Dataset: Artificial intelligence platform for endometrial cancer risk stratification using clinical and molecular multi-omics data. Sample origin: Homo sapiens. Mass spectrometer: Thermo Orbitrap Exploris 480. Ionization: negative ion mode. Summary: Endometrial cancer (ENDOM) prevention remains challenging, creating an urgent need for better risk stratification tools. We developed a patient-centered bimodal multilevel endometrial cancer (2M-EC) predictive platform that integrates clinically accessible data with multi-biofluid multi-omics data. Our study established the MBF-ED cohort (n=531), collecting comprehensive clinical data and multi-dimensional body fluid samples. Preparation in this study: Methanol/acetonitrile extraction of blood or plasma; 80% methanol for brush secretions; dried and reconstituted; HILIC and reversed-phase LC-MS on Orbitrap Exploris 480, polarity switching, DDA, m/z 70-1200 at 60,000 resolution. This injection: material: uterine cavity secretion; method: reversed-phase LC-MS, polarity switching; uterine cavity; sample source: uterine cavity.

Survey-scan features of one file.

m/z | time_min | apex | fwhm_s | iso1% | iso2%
231.102 | 6.70 | 4.3e5 | 3 | - | -
738.199 | 6.70 | 4.0e5 | 4 | - | -
83.025 | 6.71 | 2.9e6 | 5 | - | -
291.098 | 6.71 | 2.9e6 | 5 | 10 | -
297.047 | 6.71 | 7.8e5 | 4 | - | -
277.181 | 6.71 | 5.1e5 | 4 | - | -
174.002 | 6.71 | 4.0e5 | 57 | - | -
493.096 | 6.71 | 3.9e5 | 4 | - | -
321.170 | 6.71 | 3.7e5 | 7 | - | -
315.181 | 6.72 | 8.5e5 | 3 | - | -
330.237 | 6.72 | 3.8e5 | 11 | - | -
193.087 | 6.73 | 1.3e6 | 5 | - | -
449.161 | 6.73 | 1.3e6 | 5 | 22 | -
452.136 | 6.73 | 1.0e6 | 5 | 30 | -
215.165 | 6.73 | 6.2e5 | 5 | - | -
565.301 | 6.73 | 5.9e5 | 7 | 32 | -
173.118 | 6.73 | 4.9e5 | 5 | - | -
422.327 | 6.74 | 1.1e6 | 5 | 29 | -
198.150 | 6.74 | 7.9e5 | 7 | - | -
329.233 | 6.75 | 1.6e6 | 12 | - | -
476.182 | 6.75 | 6.5e5 | 10 | 30 | -
464.301 | 6.77 | 2.0e6 | 4 | 28 | -
434.266 | 6.77 | 1.3e6 | 3 | 28 | -
437.240 | 6.77 | 6.0e5 | 3 | - | -
101.934 | 6.78 | 1.6e6 | 40 | - | -
132.923 | 6.78 | 1.2e6 | 23 | - | -
569.240 | 6.78 | 5.5e5 | 7 | 29 | -
385.238 | 6.78 | 4.1e5 | 3 | - | -
627.374 | 6.78 | 4.0e5 | 6 | 48 | -
121.029 | 6.79 | 3.7e6 | 29 | - | -
185.118 | 6.79 | 2.4e6 | 4 | 12 | -
191.108 | 6.79 | 5.9e5 | 3 | - | -
234.117 | 6.79 | 4.2e5 | 3 | - | -
240.059 | 6.80 | 2.8e6 | 4 | 10 | -
241.056 | 6.80 | 2.1e6 | 4 | - | -
383.244 | 6.80 | 8.3e5 | 3 | - | -
252.114 | 6.80 | 7.6e5 | 3 | - | -
233.103 | 6.80 | 7.1e5 | 3 | - | -
253.111 | 6.80 | 6.0e5 | 3 | - | -
244.908 | 6.80 | 4.6e5 | 3 | - | -
